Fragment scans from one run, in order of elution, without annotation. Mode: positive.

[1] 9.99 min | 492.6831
[109.133[70] / 194.141[69] / 247.222[75] / 319.295[70] / 329.360[72] / 489.493[67] / 490.509[90] / 490.546[101] / 490.678[111] / 492.688[999]]

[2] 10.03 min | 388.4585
[133.033[869] / 142.097[833] / 149.062[833] / 185.031[907] / 219.006[999] / 223.245[833] / 261.225[981] / 287.251[869] / 323.264[851] / 329.239[981]]

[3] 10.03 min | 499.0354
[123.077[266] / 159.009[715] / 227.017[999] / 281.186[257] / 443.449[275] / 468.438[257] / 495.714[266] / 496.690[307] / 496.722[302] / 497.520[367]]

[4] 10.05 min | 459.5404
[112.123[101] / 159.010[120] / 199.200[127] / 291.142[114] / 309.221[116] / 331.324[114] / 343.252[107] / 445.438[107] / 457.520[151] / 459.534[999]]

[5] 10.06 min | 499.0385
[123.112[87] / 159.005[293] / 163.184[93] / 227.011[999] / 235.191[89] / 388.479[121] / 496.467[244] / 496.958[382] / 497.369[91] / 497.474[193]]

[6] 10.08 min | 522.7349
[151.185[155] / 184.938[148] / 222.115[108] / 231.194[96] / 336.927[119] / 353.228[91] / 519.529[122] / 519.997[98] / 520.536[110] / 522.737[999]]

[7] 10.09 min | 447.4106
[109.129[119] / 123.075[119] / 277.262[154] / 366.275[138] / 389.419[131] / 429.419[138] / 445.365[138] / 445.448[304] / 445.480[410] / 447.408[999]]

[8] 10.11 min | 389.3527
[113.090[150] / 123.116[128] / 182.913[128] / 193.133[125] / 263.236[128] / 291.233[125] / 373.279[131] / 387.268[125] / 387.341[193] / 389.354[999]]

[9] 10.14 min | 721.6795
[181.104[260] / 227.018[389] / 267.166[275] / 363.031[264] / 466.675[275] / 480.694[386] / 685.640[311] / 718.684[362] / 719.670[999] / 720.017[260]]

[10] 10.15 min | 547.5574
[159.010[330] / 264.232[308] / 445.500[285] / 456.386[254] / 459.544[254] / 487.535[999] / 488.518[450] / 545.508[312] / 545.542[285] / 545.613[357]]

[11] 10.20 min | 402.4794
[64.016[187] / 103.081[191] / 150.130[999] / 221.122[200] / 261.213[225] / 331.294[387] / 346.275[196] / 359.289[200] / 400.412[213] / 402.475[604]]

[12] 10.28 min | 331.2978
[107.102[634] / 125.119[980] / 183.110[653] / 187.178[807] / 216.178[999] / 252.827[557] / 313.273[576] / 321.342[922] / 327.955[749] / 329.281[730]]

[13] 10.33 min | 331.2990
[121.139[199] / 174.143[170] / 176.200[257] / 177.145[174] / 181.138[199] / 202.147[224] / 212.193[203] / 213.183[199] / 302.237[182] / 331.303[999]]

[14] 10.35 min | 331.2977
[103.095[143] / 193.139[163] / 199.129[182] / 229.081[143] / 238.180[170] / 263.186[174] / 273.252[135] / 283.795[170] / 284.987[201] / 331.300[999]]

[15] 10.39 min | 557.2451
[159.007[658] / 216.921[471] / 227.017[674] / 554.527[447] / 555.043[633] / 555.415[633] / 555.523[723] / 555.533[682] / 555.553[576] / 555.629[999]]

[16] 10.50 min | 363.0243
[97.128[188] / 159.009[474] / 223.170[205] / 225.171[175] / 227.012[346] / 275.235[172] / 303.241[340] / 361.256[484] / 361.325[999] / 361.367[743]]

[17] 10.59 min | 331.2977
[105.094[155] / 106.026[128] / 123.112[149] / 165.117[132] / 197.059[169] / 197.171[128] / 198.173[138] / 275.233[138] / 287.229[199] / 331.297[999]]

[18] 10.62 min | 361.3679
[123.116[493] / 159.009[518] / 177.176[481] / 195.155[580] / 245.207[604] / 249.122[604] / 274.345[555] / 303.249[543] / 306.218[617] / 359.306[999]]

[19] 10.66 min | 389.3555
[143.086[387] / 166.125[411] / 204.138[387] / 233.126[459] / 251.194[435] / 276.118[435] / 282.187[395] / 350.010[459] / 387.262[395] / 387.347[999]]

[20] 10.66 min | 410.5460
[109.126[362] / 110.126[459] / 123.148[387] / 158.192[999] / 159.191[435] / 224.265[387] / 267.182[387] / 351.333[403] / 408.342[435] / 408.378[653]]

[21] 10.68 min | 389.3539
[109.090[81] / 151.156[81] / 173.167[91] / 262.250[86] / 341.284[82] / 346.404[86] / 370.228[94] / 387.341[158] / 387.346[153] / 389.350[999]]

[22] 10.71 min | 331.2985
[127.114[767] / 136.149[731] / 164.125[856] / 216.124[892] / 242.255[981] / 273.230[999] / 303.701[749] / 312.287[820] / 329.269[839] / 329.293[785]]

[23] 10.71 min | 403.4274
[123.113[609] / 209.142[658] / 276.244[597] / 305.306[609] / 317.294[646] / 319.227[597] / 345.329[634] / 363.253[585] / 401.309[999] / 401.380[999]]

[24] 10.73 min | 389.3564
[149.071[804] / 191.206[609] / 221.178[597] / 303.334[694] / 319.324[707] / 331.283[853] / 387.344[999] / 387.357[828] / 387.368[816] / 387.404[877]]

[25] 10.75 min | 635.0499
[123.074[175] / 159.008[199] / 227.012[982] / 295.020[330] / 363.023[999] / 364.028[264] / 431.030[764] / 432.042[167] / 600.675[201] / 631.734[276]]

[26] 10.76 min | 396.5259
[109.056[416] / 144.175[416] / 151.190[442] / 158.194[999] / 172.216[955] / 199.056[424] / 287.336[433] / 307.267[433] / 357.250[451] / 394.316[460]]

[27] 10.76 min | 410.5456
[137.090[383] / 158.196[999] / 169.172[408] / 208.164[408] / 208.210[400] / 237.164[391] / 250.232[491] / 285.145[508] / 312.973[400] / 341.237[441]]

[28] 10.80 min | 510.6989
[111.085[288] / 174.992[209] / 227.025[242] / 291.303[238] / 461.412[222] / 480.430[213] / 492.698[564] / 493.704[238] / 508.487[314] / 508.716[999]]

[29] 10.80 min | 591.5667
[138.109[310] / 159.013[331] / 321.045[305] / 529.566[379] / 588.553[385] / 588.668[481] / 589.569[411] / 589.624[999] / 589.709[529] / 591.559[475]]

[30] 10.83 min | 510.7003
[140.184[55] / 179.232[50] / 375.397[64] / 377.412[53] / 492.683[165] / 493.695[88] / 507.478[113] / 508.475[70] / 508.710[369] / 510.703[999]]

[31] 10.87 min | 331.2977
[108.111[93] / 173.099[85] / 203.155[93] / 244.270[96] / 245.260[137] / 275.243[91] / 292.342[117] / 329.269[102] / 329.295[111] / 331.300[999]]

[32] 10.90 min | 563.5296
[109.133[177] / 159.007[159] / 227.016[257] / 365.183[152] / 473.552[189] / 487.523[159] / 561.501[210] / 561.613[280] / 561.688[163] / 563.526[999]]

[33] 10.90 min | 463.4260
[235.187[294] / 249.241[269] / 371.340[240] / 377.325[175] / 443.516[193] / 446.341[190] / 461.406[319] / 461.460[261] / 461.517[294] / 463.429[999]]

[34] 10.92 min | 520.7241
[165.099[227] / 267.185[173] / 349.294[185] / 481.377[157] / 518.482[319] / 518.518[160] / 518.567[178] / 518.601[232] / 518.701[175] / 520.721[999]]

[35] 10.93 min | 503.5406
[159.004[396] / 233.172[345] / 413.355[360] / 500.528[507] / 500.655[877] / 501.426[335] / 501.527[999] / 501.596[760] / 501.657[492] / 503.538[776]]

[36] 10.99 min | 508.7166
[223.153[51] / 228.289[91] / 265.179[65] / 335.269[59] / 492.676[75] / 503.119[62] / 505.420[58] / 506.457[152] / 506.701[160] / 508.709[999]]

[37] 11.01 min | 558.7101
[159.012[792] / 227.016[742] / 235.200[999] / 251.199[692] / 345.388[653] / 457.442[792] / 554.263[692] / 555.623[613] / 556.631[682] / 557.068[702]]

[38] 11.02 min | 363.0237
[150.153[165] / 159.011[540] / 192.174[148] / 195.157[217] / 227.015[318] / 231.236[137] / 260.898[137] / 303.247[140] / 305.303[211] / 361.377[999]]

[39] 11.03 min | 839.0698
[148.142[202] / 227.017[696] / 295.024[404] / 363.035[741] / 364.053[226] / 431.043[999] / 494.711[484] / 499.050[613] / 567.077[285] / 635.081[230]]

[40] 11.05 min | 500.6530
[159.011[717] / 179.158[251] / 227.019[999] / 235.199[342] / 257.225[187] / 299.012[215] / 415.508[229] / 441.423[212] / 497.732[935] / 498.715[417]]

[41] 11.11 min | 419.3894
[120.092[193] / 213.178[216] / 285.228[189] / 293.224[201] / 399.332[197] / 401.399[381] / 417.364[346] / 417.394[649] / 417.424[417] / 419.391[999]]

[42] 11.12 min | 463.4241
[235.201[435] / 279.239[423] / 291.236[429] / 305.298[312] / 332.009[318] / 337.262[441] / 373.344[355] / 461.404[999] / 461.458[484] / 461.497[631]]

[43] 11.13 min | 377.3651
[135.043[479] / 236.199[500] / 237.179[826] / 273.303[479] / 275.245[500] / 281.245[591] / 299.260[510] / 318.316[540] / 375.303[540] / 375.342[999]]

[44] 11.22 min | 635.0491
[136.150[85] / 159.006[258] / 227.014[999] / 239.155[90] / 344.308[85] / 363.037[180] / 523.368[105] / 600.606[93] / 633.118[135] / 633.289[115]]

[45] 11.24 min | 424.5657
[79.918[688] / 153.092[675] / 172.216[999] / 177.218[623] / 181.095[623] / 195.147[739] / 303.142[610] / 320.825[610] / 321.224[610] / 399.116[661]]

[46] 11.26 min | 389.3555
[131.990[534] / 179.031[569] / 186.983[546] / 277.196[569] / 287.226[581] / 303.258[685] / 319.320[557] / 341.260[627] / 387.279[999] / 387.384[988]]

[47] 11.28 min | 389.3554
[121.138[901] / 149.067[852] / 168.107[868] / 205.140[885] / 247.246[819] / 275.251[852] / 277.217[835] / 329.308[966] / 387.309[999] / 387.356[885]]

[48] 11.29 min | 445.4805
[123.077[604] / 137.136[417] / 159.005[574] / 241.112[403] / 277.254[455] / 377.309[641] / 399.353[462] / 401.745[403] / 443.327[417] / 443.477[999]]

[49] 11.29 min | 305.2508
[91.074[847] / 92.080[890] / 137.138[717] / 146.144[934] / 196.046[630] / 219.911[999] / 229.145[956] / 244.296[869] / 249.211[782] / 303.273[912]]

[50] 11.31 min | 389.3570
[189.090[462] / 266.198[490] / 267.196[433] / 273.177[481] / 289.270[462] / 290.237[443] / 295.281[471] / 331.332[452] / 387.318[999] / 387.373[566]]

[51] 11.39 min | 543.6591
[123.117[999] / 237.180[883] / 254.219[604] / 259.024[604] / 319.250[627] / 417.435[743] / 445.476[651] / 541.514[685] / 541.600[848] / 541.652[906]]

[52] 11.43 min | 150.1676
[77.071[203] / 119.093[358] / 120.092[219] / 121.107[219] / 122.143[278] / 132.124[214] / 133.113[272] / 134.117[305] / 134.134[208] / 135.143[999]]

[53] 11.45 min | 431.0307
[91.004[155] / 159.012[999] / 227.022[404] / 251.214[160] / 361.345[158] / 375.346[185] / 428.435[172] / 429.386[282] / 429.425[219] / 429.454[213]]

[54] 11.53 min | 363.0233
[159.009[370] / 199.160[94] / 226.198[87] / 227.016[218] / 273.240[98] / 275.253[81] / 303.234[84] / 361.296[189] / 361.327[432] / 361.369[999]]

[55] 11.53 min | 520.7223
[123.076[64] / 209.136[57] / 358.758[52] / 457.536[74] / 481.387[75] / 518.535[156] / 518.551[79] / 518.563[66] / 518.700[51] / 520.728[999]]

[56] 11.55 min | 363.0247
[91.005[291] / 123.162[210] / 159.012[999] / 165.138[242] / 196.127[223] / 227.020[619] / 305.235[233] / 360.361[314] / 361.332[321] / 361.380[989]]

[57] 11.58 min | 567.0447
[137.106[86] / 159.011[201] / 227.017[999] / 228.029[94] / 231.147[97] / 247.198[128] / 501.337[92] / 564.536[97] / 565.466[112] / 565.497[203]]

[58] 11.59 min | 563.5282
[123.078[193] / 134.102[204] / 159.014[503] / 227.019[999] / 335.285[189] / 335.321[200] / 353.251[185] / 357.333[196] / 561.508[296] / 561.557[274]]

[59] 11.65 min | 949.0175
[289.224[320] / 289.264[292] / 291.171[295] / 291.245[327] / 291.313[411] / 508.721[239] / 608.567[380] / 609.588[264] / 663.651[999] / 664.664[545]]

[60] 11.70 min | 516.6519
[121.129[284] / 159.012[599] / 175.996[368] / 177.098[289] / 227.016[405] / 289.235[300] / 389.292[294] / 431.399[300] / 513.574[463] / 516.659[999]]

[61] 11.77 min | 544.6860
[192.140[616] / 265.203[778] / 339.270[709] / 345.301[616] / 410.397[639] / 441.447[674] / 488.539[999] / 527.596[813] / 541.581[790] / 542.548[941]]

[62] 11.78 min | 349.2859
[142.981[366] / 154.137[392] / 178.204[410] / 179.146[366] / 252.250[508] / 291.252[401] / 291.307[401] / 292.194[375] / 347.302[473] / 349.288[999]]

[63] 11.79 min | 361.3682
[119.126[266] / 121.141[260] / 159.011[298] / 227.019[999] / 227.163[255] / 232.273[260] / 252.939[446] / 291.214[239] / 358.337[287] / 359.261[255]]

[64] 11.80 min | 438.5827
[111.040[599] / 113.091[693] / 158.207[613] / 195.158[599] / 205.145[759] / 207.129[653] / 209.185[626] / 251.209[706] / 301.263[959] / 309.268[999]]

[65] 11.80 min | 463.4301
[123.075[412] / 178.115[310] / 215.128[418] / 333.308[316] / 372.361[305] / 390.451[305] / 461.411[604] / 461.427[881] / 461.443[824] / 461.492[999]]

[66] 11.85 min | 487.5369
[232.157[190] / 233.172[187] / 266.209[190] / 279.235[280] / 387.393[219] / 400.433[198] / 419.423[190] / 427.390[241] / 485.528[305] / 487.540[999]]

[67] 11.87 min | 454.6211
[123.152[806] / 172.071[919] / 193.053[758] / 208.941[870] / 221.161[774] / 252.942[758] / 300.323[774] / 337.159[999] / 345.369[790] / 384.299[758]]

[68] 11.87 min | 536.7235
[227.017[999] / 235.195[780] / 265.212[560] / 373.258[615] / 475.367[681] / 494.680[692] / 496.413[692] / 533.247[769] / 533.565[681] / 534.721[703]]

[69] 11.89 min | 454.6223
[181.031[796] / 183.128[753] / 203.973[709] / 207.164[724] / 242.948[709] / 341.322[739] / 377.291[739] / 385.247[767] / 385.396[999] / 435.419[709]]

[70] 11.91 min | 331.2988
[103.080[672] / 122.125[818] / 135.156[854] / 196.153[944] / 229.173[691] / 235.197[890] / 261.145[854] / 261.226[654] / 271.218[745] / 329.284[999]]

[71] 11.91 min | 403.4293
[133.023[726] / 163.119[623] / 193.139[675] / 208.129[662] / 234.166[753] / 308.311[675] / 331.305[999] / 345.302[662] / 360.410[662] / 401.426[973]]

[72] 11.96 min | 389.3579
[123.119[142] / 133.061[139] / 135.117[123] / 180.874[126] / 249.174[123] / 272.204[123] / 321.221[139] / 373.305[179] / 387.346[262] / 389.355[999]]

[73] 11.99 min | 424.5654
[120.120[424] / 123.070[521] / 158.196[460] / 172.216[999] / 186.229[451] / 194.176[442] / 200.250[477] / 235.146[469] / 266.175[469] / 283.182[469]]

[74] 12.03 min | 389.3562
[149.069[515] / 194.869[436] / 229.214[373] / 245.226[365] / 247.210[381] / 249.201[365] / 287.232[412] / 301.244[373] / 317.224[405] / 387.318[999]]

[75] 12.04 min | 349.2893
[183.107[777] / 185.157[888] / 201.152[832] / 237.171[777] / 276.224[869] / 291.232[999] / 291.274[814] / 293.199[832] / 314.225[925] / 331.229[814]]

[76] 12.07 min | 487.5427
[193.135[372] / 233.177[242] / 263.231[276] / 299.247[230] / 485.440[493] / 485.470[222] / 485.481[268] / 485.520[351] / 485.529[385] / 487.540[999]]

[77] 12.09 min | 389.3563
[101.080[885] / 122.128[742] / 123.073[913] / 205.148[727] / 278.889[771] / 287.231[713] / 303.302[999] / 331.257[827] / 335.268[756] / 387.338[685]]

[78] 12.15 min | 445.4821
[106.096[438] / 137.087[430] / 277.150[482] / 303.315[447] / 359.334[710] / 387.388[728] / 429.409[465] / 443.371[491] / 443.429[657] / 443.472[999]]

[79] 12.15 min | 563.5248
[138.100[195] / 159.004[739] / 227.011[927] / 461.444[211] / 492.694[179] / 506.709[205] / 520.714[176] / 561.503[462] / 561.561[316] / 563.526[999]]

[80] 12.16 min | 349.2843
[109.127[367] / 125.082[389] / 197.198[345] / 236.194[338] / 261.254[367] / 291.231[558] / 347.244[896] / 347.295[896] / 347.354[595] / 349.280[999]]

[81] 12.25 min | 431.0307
[125.132[67] / 159.008[434] / 227.016[999] / 227.045[69] / 291.257[76] / 346.305[67] / 373.325[90] / 429.412[99] / 429.448[112] / 429.457[79]]

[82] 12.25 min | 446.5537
[174.990[999] / 189.036[987] / 208.126[658] / 210.066[658] / 246.752[731] / 305.348[694] / 333.362[670] / 335.365[658] / 389.348[878] / 444.457[902]]

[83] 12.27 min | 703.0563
[159.012[179] / 227.021[999] / 228.024[165] / 295.030[270] / 337.310[170] / 363.037[502] / 365.304[165] / 431.039[198] / 699.852[249] / 700.837[342]]

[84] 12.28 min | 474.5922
[172.165[999] / 195.154[492] / 203.126[445] / 267.204[453] / 277.255[476] / 319.291[546] / 415.437[421] / 415.484[539] / 417.437[663] / 457.474[515]]

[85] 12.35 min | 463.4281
[125.126[317] / 150.050[311] / 189.136[460] / 193.135[425] / 227.011[437] / 235.190[622] / 443.481[323] / 461.388[999] / 461.428[969] / 461.480[497]]

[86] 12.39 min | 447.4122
[107.998[308] / 159.012[429] / 201.097[283] / 285.201[293] / 297.181[283] / 325.258[272] / 412.376[340] / 445.390[559] / 445.457[528] / 445.499[999]]

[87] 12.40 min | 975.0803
[431.032[180] / 499.036[242] / 522.746[999] / 523.755[795] / 524.744[218] / 567.054[259] / 703.070[487] / 771.052[252] / 907.094[270] / 972.090[221]]

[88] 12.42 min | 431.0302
[159.011[978] / 191.235[291] / 227.016[999] / 227.061[260] / 251.151[260] / 261.225[297] / 277.226[276] / 415.400[349] / 428.445[338] / 429.408[546]]

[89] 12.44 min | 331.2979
[113.090[316] / 128.110[293] / 134.104[241] / 135.118[270] / 149.172[230] / 189.071[201] / 211.192[270] / 275.241[224] / 329.285[190] / 331.297[999]]

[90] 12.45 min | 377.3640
[70.022[347] / 138.138[353] / 153.126[374] / 165.100[353] / 265.203[380] / 314.248[360] / 317.261[374] / 317.298[421] / 375.318[408] / 375.343[999]]

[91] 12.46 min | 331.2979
[113.086[999] / 123.070[890] / 136.036[890] / 151.143[999] / 159.123[934] / 195.163[825] / 230.163[890] / 238.272[956] / 273.201[782] / 275.195[847]]

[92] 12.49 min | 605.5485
[124.120[554] / 181.170[554] / 227.011[702] / 247.253[564] / 363.324[593] / 469.482[544] / 602.626[573] / 603.598[999] / 603.634[771] / 603.678[890]]

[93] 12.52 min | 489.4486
[159.006[293] / 219.117[231] / 227.013[330] / 233.185[227] / 239.190[231] / 431.473[322] / 487.378[339] / 487.426[301] / 487.538[599] / 489.443[999]]

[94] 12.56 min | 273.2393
[46.032[122] / 103.039[917] / 176.178[734] / 186.170[876] / 230.243[999] / 247.940[612] / 259.198[428] / 271.239[448]]

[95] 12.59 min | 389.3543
[106.030[99] / 153.117[90] / 235.154[99] / 262.256[110] / 272.971[92] / 273.267[101] / 280.281[95] / 341.286[121] / 387.343[172] / 389.354[999]]

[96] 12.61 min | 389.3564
[150.125[99] / 165.135[95] / 209.136[95] / 260.126[107] / 273.228[101] / 333.230[97] / 342.318[105] / 347.263[99] / 387.338[191] / 389.352[999]]

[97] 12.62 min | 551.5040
[123.148[491] / 294.274[491] / 409.319[622] / 481.384[728] / 492.682[999] / 493.673[570] / 548.761[535] / 549.484[614] / 549.523[543] / 549.578[517]]

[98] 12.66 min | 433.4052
[159.007[999] / 191.159[282] / 227.011[792] / 279.225[383] / 319.248[429] / 347.353[313] / 431.369[459] / 431.383[691] / 431.456[500] / 431.887[303]]

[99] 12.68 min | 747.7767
[227.007[401] / 487.557[122] / 629.691[128] / 744.639[117] / 744.679[137] / 745.042[141] / 745.588[120] / 745.758[312] / 746.009[162] / 747.768[999]]

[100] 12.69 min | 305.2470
[107.106[291] / 123.144[263] / 135.159[318] / 161.101[336] / 205.058[300] / 210.180[409] / 246.238[327] / 293.964[291] / 303.221[363] / 305.243[999]]

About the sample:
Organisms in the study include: Acropora, Porites
Mass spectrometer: maXis
Sample: transect sample: D; material: coral or algae tissue disc; extract: 70% methanol; setting: Malden island; method: maXis qTOF positive mode
Project: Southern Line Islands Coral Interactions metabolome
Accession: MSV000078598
